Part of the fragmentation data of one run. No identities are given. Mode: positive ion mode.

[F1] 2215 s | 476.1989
m=142.109 i=100
m=372.214 i=43
m=241.046 i=40
m=221.968 i=38
m=224.083 i=36
m=148.951 i=34
m=224.981 i=31
m=225.997 i=27
m=297.153 i=26
m=301.939 i=25
m=240.102 i=25
m=166.989 i=24
m=227.066 i=24
m=298.075 i=23

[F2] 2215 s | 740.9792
m=183.992 i=100
m=467.340 i=48
m=184.994 i=34
m=493.865 i=32
m=441.352 i=24
m=494.545 i=23
m=495.541 i=23
m=508.706 i=23
m=536.001 i=22
m=618.148 i=21
m=579.485 i=18
m=467.671 i=18
m=469.547 i=17
m=578.401 i=14

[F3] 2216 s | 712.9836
m=439.492 i=100
m=551.551 i=48
m=467.423 i=25
m=523.518 i=11
m=95.128 i=9
m=603.091 i=8
m=423.759 i=8
m=495.448 i=7
m=495.119 i=6
m=508.034 i=6
m=575.877 i=6
m=85.000 i=5
m=127.114 i=5
m=480.878 i=4

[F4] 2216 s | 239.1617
m=221.109 i=100
m=91.094 i=86
m=89.091 i=37
m=105.076 i=35
m=56.990 i=28
m=95.058 i=26
m=123.073 i=23
m=83.010 i=16
m=72.982 i=15
m=97.116 i=15
m=109.039 i=14
m=119.047 i=14
m=68.971 i=14
m=182.992 i=13

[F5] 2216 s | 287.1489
m=99.075 i=100
m=69.014 i=59
m=111.101 i=38
m=149.095 i=25
m=269.166 i=24
m=54.895 i=19
m=123.001 i=19
m=62.909 i=18
m=213.231 i=17
m=223.126 i=16
m=163.054 i=16
m=174.994 i=16
m=125.084 i=15
m=268.767 i=14

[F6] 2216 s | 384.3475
m=356.759 i=100
m=56.965 i=14
m=58.948 i=11
m=321.350 i=10
m=327.908 i=9
m=117.034 i=8
m=81.045 i=8
m=338.090 i=6
m=85.050 i=6
m=184.173 i=5
m=102.030 i=5
m=70.960 i=5
m=88.093 i=4
m=201.962 i=4

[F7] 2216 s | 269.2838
m=99.000 i=100
m=54.927 i=30
m=56.918 i=10
m=82.988 i=8
m=81.075 i=7
m=69.006 i=5
m=95.097 i=5
m=97.023 i=5
m=109.089 i=4
m=71.083 i=4

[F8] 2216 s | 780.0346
m=184.104 i=100
m=597.606 i=95
m=721.595 i=57
m=86.094 i=42
m=719.896 i=36
m=146.994 i=33
m=575.454 i=32
m=546.848 i=23
m=514.702 i=22
m=567.920 i=18
m=472.809 i=15
m=430.791 i=15
m=596.023 i=15
m=531.036 i=15

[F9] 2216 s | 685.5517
m=570.577 i=100
m=430.107 i=17
m=358.925 i=16
m=359.786 i=13
m=225.050 i=11
m=355.168 i=9
m=429.216 i=9
m=356.138 i=9
m=341.002 i=7
m=650.627 i=7
m=570.190 i=6
m=359.253 i=6
m=184.024 i=5
m=154.908 i=5

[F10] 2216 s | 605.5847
m=346.392 i=100
m=299.296 i=90
m=570.631 i=80
m=95.082 i=14
m=264.235 i=12
m=80.980 i=11
m=68.992 i=9
m=135.150 i=8
m=70.923 i=7
m=109.121 i=7
m=85.092 i=6
m=265.214 i=6
m=272.300 i=6
m=587.560 i=6

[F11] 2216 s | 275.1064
m=105.047 i=100
m=197.030 i=55
m=257.100 i=20
m=123.086 i=17
m=95.039 i=12
m=56.958 i=10
m=149.055 i=10
m=201.174 i=9
m=215.032 i=8
m=109.123 i=8
m=81.049 i=8
m=111.070 i=7
m=161.050 i=7
m=85.086 i=7

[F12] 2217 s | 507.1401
m=123.002 i=100
m=381.762 i=88
m=353.718 i=54
m=123.965 i=39
m=412.081 i=24
m=404.031 i=14
m=480.076 i=13
m=490.121 i=13
m=382.423 i=12
m=423.793 i=12
m=491.464 i=11
m=337.009 i=11
m=424.132 i=11
m=380.820 i=11

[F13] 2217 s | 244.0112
m=83.058 i=100
m=55.003 i=91
m=73.007 i=24
m=160.031 i=18
m=216.070 i=9
m=169.999 i=7
m=188.130 i=6
m=112.048 i=6
m=180.088 i=5
m=109.134 i=3
m=56.946 i=3
m=84.966 i=3
m=157.909 i=3
m=58.003 i=3

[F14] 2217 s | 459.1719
m=383.274 i=100
m=225.958 i=69
m=299.962 i=64
m=149.087 i=60
m=225.032 i=60
m=158.970 i=60
m=239.061 i=52
m=166.979 i=32
m=91.115 i=29
m=222.224 i=29
m=221.043 i=27
m=299.038 i=26
m=296.053 i=22
m=73.038 i=20

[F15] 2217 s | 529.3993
m=184.075 i=100
m=104.074 i=61
m=369.331 i=41
m=185.037 i=23
m=105.100 i=19
m=512.373 i=15
m=229.136 i=7
m=513.270 i=6
m=127.115 i=6
m=257.998 i=5
m=389.000 i=5
m=243.231 i=5
m=512.043 i=4
m=59.905 i=4

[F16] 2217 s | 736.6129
m=184.081 i=100
m=229.058 i=75
m=449.291 i=54
m=551.264 i=52
m=607.413 i=29
m=184.924 i=25
m=212.952 i=21
m=495.368 i=19
m=186.048 i=19
m=663.483 i=15
m=701.664 i=15
m=510.695 i=12
m=658.769 i=12
m=465.263 i=12

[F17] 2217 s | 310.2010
m=101.127 i=100
m=58.893 i=65
m=56.976 i=53
m=69.023 i=44
m=97.117 i=38
m=123.142 i=32
m=149.121 i=28
m=275.249 i=24
m=265.145 i=24
m=293.200 i=22
m=121.134 i=21
m=81.041 i=19
m=83.117 i=17
m=107.091 i=17

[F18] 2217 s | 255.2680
m=56.943 i=100
m=69.061 i=61
m=94.995 i=51
m=83.021 i=50
m=199.012 i=42
m=97.005 i=42
m=171.073 i=39
m=54.978 i=36
m=71.011 i=35
m=135.130 i=34
m=109.110 i=32
m=111.118 i=30
m=236.978 i=29
m=85.083 i=27

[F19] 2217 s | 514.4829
m=88.089 i=100
m=384.702 i=51
m=356.708 i=40
m=385.379 i=8
m=102.041 i=6
m=388.964 i=6
m=119.097 i=5
m=430.747 i=5
m=458.206 i=5
m=426.894 i=5
m=399.976 i=5
m=355.956 i=4
m=402.741 i=4
m=400.845 i=4

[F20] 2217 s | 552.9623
m=384.745 i=100
m=468.907 i=42
m=426.703 i=37
m=427.102 i=34
m=356.736 i=29
m=510.971 i=18
m=383.701 i=7
m=239.076 i=6
m=241.200 i=5
m=240.112 i=4
m=223.083 i=3
m=371.175 i=3

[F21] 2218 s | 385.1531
m=227.070 i=100
m=224.944 i=48
m=241.052 i=46
m=148.917 i=38
m=300.955 i=35
m=223.107 i=34
m=238.912 i=31
m=297.048 i=31
m=225.966 i=29
m=221.149 i=29
m=240.010 i=28
m=72.916 i=26
m=358.969 i=25
m=166.939 i=23

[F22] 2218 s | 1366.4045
m=355.039 i=100
m=359.192 i=87
m=360.991 i=33
m=298.909 i=33
m=355.952 i=29
m=285.034 i=28
m=287.058 i=25
m=280.995 i=24
m=356.298 i=21
m=221.081 i=21
m=360.085 i=20
m=299.862 i=17
m=358.737 i=16
m=299.229 i=15

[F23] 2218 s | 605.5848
m=571.659 i=100
m=346.325 i=54
m=347.348 i=47
m=299.225 i=45
m=300.253 i=28
m=588.751 i=12
m=266.208 i=12
m=243.287 i=11
m=94.913 i=11
m=347.731 i=9
m=284.244 i=8
m=82.978 i=8
m=536.723 i=8
m=539.919 i=7

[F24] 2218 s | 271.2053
m=229.084 i=100
m=142.093 i=53
m=95.106 i=50
m=147.033 i=46
m=57.047 i=46
m=253.236 i=43
m=130.135 i=41
m=69.020 i=33
m=123.137 i=33
m=158.929 i=31
m=81.044 i=31
m=211.027 i=29
m=197.229 i=27
m=189.114 i=26

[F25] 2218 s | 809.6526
m=184.098 i=100
m=626.605 i=22
m=750.601 i=15
m=185.059 i=15
m=86.030 i=8
m=147.006 i=6
m=604.567 i=4

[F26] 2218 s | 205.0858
m=178.118 i=100
m=150.002 i=74
m=159.970 i=35
m=162.094 i=25
m=148.125 i=25
m=164.112 i=24
m=188.079 i=23
m=191.049 i=23
m=145.960 i=22
m=114.920 i=21
m=122.965 i=21
m=133.045 i=20
m=164.814 i=19
m=56.952 i=18

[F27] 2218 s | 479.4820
m=142.093 i=100
m=372.012 i=29
m=149.002 i=27
m=298.214 i=26
m=88.112 i=20
m=241.085 i=18
m=222.115 i=16
m=241.988 i=15
m=300.956 i=15
m=223.082 i=15
m=169.176 i=15
m=71.028 i=15
m=85.026 i=15
m=80.966 i=15

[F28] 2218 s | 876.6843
m=184.120 i=100
m=577.610 i=12
m=603.630 i=9
m=86.075 i=5
m=449.320 i=5
m=575.468 i=4
m=347.268 i=3
m=449.820 i=3
m=397.092 i=3
m=671.939 i=3

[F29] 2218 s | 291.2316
m=121.066 i=100
m=273.256 i=40
m=196.998 i=27
m=57.007 i=27
m=105.042 i=27
m=123.061 i=24
m=213.039 i=20
m=85.014 i=19
m=135.048 i=14
m=147.151 i=14
m=81.082 i=13
m=119.099 i=13
m=137.053 i=13
m=192.932 i=13

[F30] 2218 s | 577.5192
m=81.059 i=100
m=109.051 i=89
m=83.034 i=85
m=69.035 i=68
m=85.100 i=54
m=265.281 i=51
m=239.182 i=45
m=70.993 i=44
m=135.077 i=43
m=66.940 i=42
m=111.105 i=37
m=121.071 i=31
m=149.101 i=28
m=247.107 i=26

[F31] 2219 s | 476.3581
m=239.098 i=100
m=299.038 i=93
m=225.086 i=83
m=295.134 i=78
m=369.151 i=77
m=221.078 i=76
m=149.080 i=56
m=166.990 i=49
m=381.363 i=29
m=281.034 i=19
m=313.037 i=18
m=227.039 i=15
m=355.084 i=12
m=73.008 i=12

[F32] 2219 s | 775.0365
m=315.266 i=100
m=314.388 i=56
m=510.129 i=13
m=467.813 i=11
m=184.001 i=11
m=425.778 i=11
m=714.968 i=10
m=577.965 i=9
m=541.838 i=9
m=604.957 i=9
m=509.760 i=8
m=383.690 i=8
m=513.823 i=7
m=482.789 i=7

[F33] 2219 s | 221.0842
m=149.019 i=100
m=73.067 i=18
m=91.020 i=16
m=92.987 i=9
m=177.085 i=9
m=121.126 i=8
m=74.969 i=7
m=57.008 i=7
m=208.837 i=5
m=163.068 i=4
m=107.098 i=4
m=135.132 i=4
m=44.935 i=4
m=139.139 i=3

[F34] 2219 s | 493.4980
m=97.125 i=100
m=123.082 i=99
m=85.118 i=78
m=81.038 i=76
m=237.201 i=70
m=95.080 i=69
m=71.073 i=63
m=219.249 i=62
m=111.084 i=52
m=82.998 i=51
m=149.012 i=48
m=209.205 i=48
m=163.156 i=46
m=135.088 i=43

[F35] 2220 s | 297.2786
m=226.972 i=100
m=224.973 i=40
m=56.964 i=33
m=72.956 i=31
m=90.981 i=30
m=283.155 i=22
m=69.063 i=22
m=81.046 i=20
m=281.058 i=18
m=226.039 i=18
m=97.100 i=18
m=229.022 i=16
m=71.004 i=15
m=121.080 i=13

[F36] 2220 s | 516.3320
m=102.130 i=100
m=355.254 i=45
m=119.078 i=32
m=327.106 i=8
m=85.049 i=7
m=87.985 i=7
m=143.041 i=4
m=56.897 i=4
m=134.950 i=4
m=299.017 i=4
m=404.031 i=4
m=94.969 i=3
m=155.063 i=3
m=121.113 i=3

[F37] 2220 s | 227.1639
m=54.931 i=100
m=83.013 i=43
m=72.934 i=18
m=209.031 i=10
m=56.971 i=6
m=95.004 i=6
m=109.135 i=5
m=69.023 i=5
m=121.030 i=4
m=107.047 i=4

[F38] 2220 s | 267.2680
m=56.989 i=100
m=95.092 i=31
m=109.061 i=28
m=68.982 i=27
m=150.971 i=23
m=97.053 i=22
m=149.034 i=22
m=123.149 i=21
m=153.015 i=18
m=100.976 i=18
m=133.079 i=18
m=98.978 i=17
m=249.124 i=17
m=147.152 i=17

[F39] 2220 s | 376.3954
m=341.245 i=100
m=95.023 i=47
m=149.104 i=44
m=147.062 i=42
m=123.128 i=34
m=57.066 i=29
m=135.118 i=25
m=85.085 i=22
m=74.079 i=21
m=161.096 i=20
m=70.911 i=17
m=109.043 i=17
m=175.187 i=16
m=202.987 i=16

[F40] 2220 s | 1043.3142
m=552.902 i=100
m=426.729 i=77
m=510.810 i=52
m=384.677 i=47
m=468.872 i=43
m=526.002 i=27
m=425.834 i=21
m=467.851 i=19
m=427.410 i=17
m=483.855 i=16
m=357.292 i=16
m=385.082 i=15
m=356.860 i=15
m=511.212 i=15

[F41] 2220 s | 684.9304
m=430.071 i=100
m=359.875 i=91
m=359.005 i=59
m=356.020 i=54
m=355.121 i=47
m=221.139 i=33
m=518.846 i=28
m=428.970 i=28
m=649.482 i=24
m=411.263 i=23
m=510.874 i=23
m=224.876 i=23
m=239.128 i=22
m=73.013 i=22

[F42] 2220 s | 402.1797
m=99.091 i=100
m=296.164 i=68
m=226.018 i=65
m=225.012 i=59
m=240.068 i=41
m=100.107 i=35
m=222.066 i=34
m=221.056 i=32
m=239.151 i=28
m=299.970 i=27
m=314.212 i=21
m=295.162 i=21
m=171.142 i=19
m=149.033 i=17

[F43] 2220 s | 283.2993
m=142.042 i=100
m=88.071 i=35
m=54.940 i=11
m=56.993 i=3

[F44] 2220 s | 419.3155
m=171.086 i=100
m=172.109 i=62
m=149.029 i=58
m=85.121 i=45
m=71.034 i=40
m=56.958 i=39
m=150.016 i=31
m=150.918 i=25
m=72.042 i=23
m=402.961 i=16
m=403.474 i=11
m=95.089 i=10
m=58.051 i=10
m=97.045 i=10

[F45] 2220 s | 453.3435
m=435.197 i=100
m=435.504 i=94
m=56.944 i=37
m=95.022 i=34
m=336.238 i=27
m=210.087 i=26
m=209.248 i=24
m=326.263 i=22
m=417.236 i=21
m=257.213 i=19
m=331.666 i=18
m=356.072 i=18
m=70.957 i=16
m=89.070 i=15

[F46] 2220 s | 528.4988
m=184.102 i=100
m=102.101 i=17
m=511.322 i=13
m=511.687 i=4
m=346.319 i=3

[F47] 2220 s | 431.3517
m=431.354 i=100
m=360.992 i=68
m=167.027 i=55
m=360.283 i=19
m=358.829 i=18
m=72.997 i=14
m=69.010 i=13
m=71.038 i=12
m=166.140 i=12
m=343.130 i=12
m=344.874 i=12
m=413.098 i=11
m=165.150 i=11
m=207.085 i=11

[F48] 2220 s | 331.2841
m=98.989 i=100
m=229.038 i=23
m=271.099 i=22
m=71.075 i=19
m=56.987 i=16
m=108.050 i=16
m=80.984 i=12
m=85.048 i=11
m=54.928 i=11
m=95.041 i=9
m=91.994 i=9
m=313.299 i=9
m=175.025 i=8
m=90.956 i=8

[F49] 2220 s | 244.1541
m=83.057 i=100
m=54.952 i=83
m=72.951 i=23
m=215.968 i=13
m=160.032 i=13
m=188.052 i=9
m=226.165 i=7
m=112.066 i=5
m=129.976 i=5
m=114.020 i=4
m=56.955 i=4
m=57.921 i=4
m=152.990 i=3
m=198.165 i=3

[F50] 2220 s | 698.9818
m=239.073 i=100
m=221.024 i=96
m=299.181 i=77
m=224.887 i=72
m=295.124 i=57
m=240.055 i=57
m=370.125 i=55
m=300.058 i=47
m=296.057 i=46
m=148.950 i=33
m=369.052 i=32
m=635.203 i=30
m=225.938 i=29
m=221.944 i=28

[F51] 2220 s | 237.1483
m=57.032 i=100
m=95.077 i=95
m=220.074 i=88
m=58.991 i=77
m=82.991 i=75
m=219.128 i=54
m=149.028 i=44
m=81.009 i=43
m=137.046 i=41
m=68.912 i=37
m=131.115 i=37
m=111.071 i=36
m=163.007 i=35
m=135.084 i=35

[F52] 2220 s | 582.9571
m=424.743 i=100
m=466.885 i=88
m=383.055 i=51
m=508.835 i=46
m=354.671 i=42
m=551.112 i=15
m=397.757 i=14
m=481.822 i=10
m=467.401 i=9
m=412.261 i=8
m=396.806 i=7
m=550.790 i=7
m=509.392 i=7
m=397.373 i=5

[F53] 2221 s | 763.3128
m=183.982 i=100
m=184.995 i=26
m=186.126 i=25
m=286.352 i=15
m=286.016 i=13
m=746.115 i=7
m=187.097 i=4
m=578.942 i=4
m=508.775 i=3
m=482.899 i=3
m=242.233 i=3
m=537.822 i=3

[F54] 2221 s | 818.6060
m=184.098 i=100
m=759.507 i=22
m=86.049 i=11
m=635.669 i=11
m=185.062 i=8
m=186.014 i=5
m=342.133 i=4
m=124.947 i=4
m=800.720 i=4
m=758.669 i=3
m=485.400 i=3

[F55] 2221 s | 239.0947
m=222.108 i=100
m=57.056 i=39
m=72.941 i=31
m=91.023 i=31
m=152.094 i=24
m=88.999 i=23
m=158.159 i=23
m=96.929 i=21
m=166.088 i=20
m=44.991 i=19
m=92.092 i=19
m=211.869 i=18
m=198.075 i=18
m=195.073 i=17

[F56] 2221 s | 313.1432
m=139.151 i=100
m=203.151 i=87
m=121.049 i=55
m=149.048 i=46
m=57.009 i=41
m=91.076 i=39
m=92.015 i=34
m=226.100 i=33
m=71.003 i=32
m=80.960 i=30
m=97.118 i=23
m=185.054 i=22
m=93.076 i=20
m=159.087 i=15

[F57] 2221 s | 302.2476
m=98.994 i=100
m=213.092 i=12
m=141.032 i=10
m=163.044 i=10
m=102.108 i=9
m=56.976 i=6
m=85.108 i=5
m=249.119 i=4
m=284.231 i=4
m=201.982 i=3
m=81.051 i=3

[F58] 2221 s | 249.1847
m=232.067 i=100
m=100.974 i=87
m=80.913 i=66
m=203.903 i=64
m=162.081 i=54
m=105.046 i=46
m=194.119 i=44
m=132.956 i=44
m=98.976 i=42
m=222.063 i=37
m=160.990 i=36
m=88.046 i=36
m=86.908 i=34
m=118.974 i=30

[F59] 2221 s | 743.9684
m=538.873 i=100
m=620.882 i=77
m=511.838 i=60
m=412.745 i=52
m=454.850 i=49
m=496.872 i=48
m=525.938 i=37
m=184.011 i=30
m=469.689 i=29
m=621.270 i=20
m=578.859 i=19
m=620.490 i=11
m=384.946 i=10
m=400.894 i=10

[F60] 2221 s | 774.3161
m=510.906 i=100
m=542.989 i=93
m=468.849 i=74
m=426.808 i=66
m=315.322 i=65
m=578.905 i=63
m=716.071 i=61
m=384.773 i=56
m=514.922 i=56
m=184.075 i=51
m=146.923 i=44
m=606.051 i=40
m=593.463 i=40
m=717.590 i=39

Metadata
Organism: Homo sapiens
Acquired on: Orbitrap Eclipse
Run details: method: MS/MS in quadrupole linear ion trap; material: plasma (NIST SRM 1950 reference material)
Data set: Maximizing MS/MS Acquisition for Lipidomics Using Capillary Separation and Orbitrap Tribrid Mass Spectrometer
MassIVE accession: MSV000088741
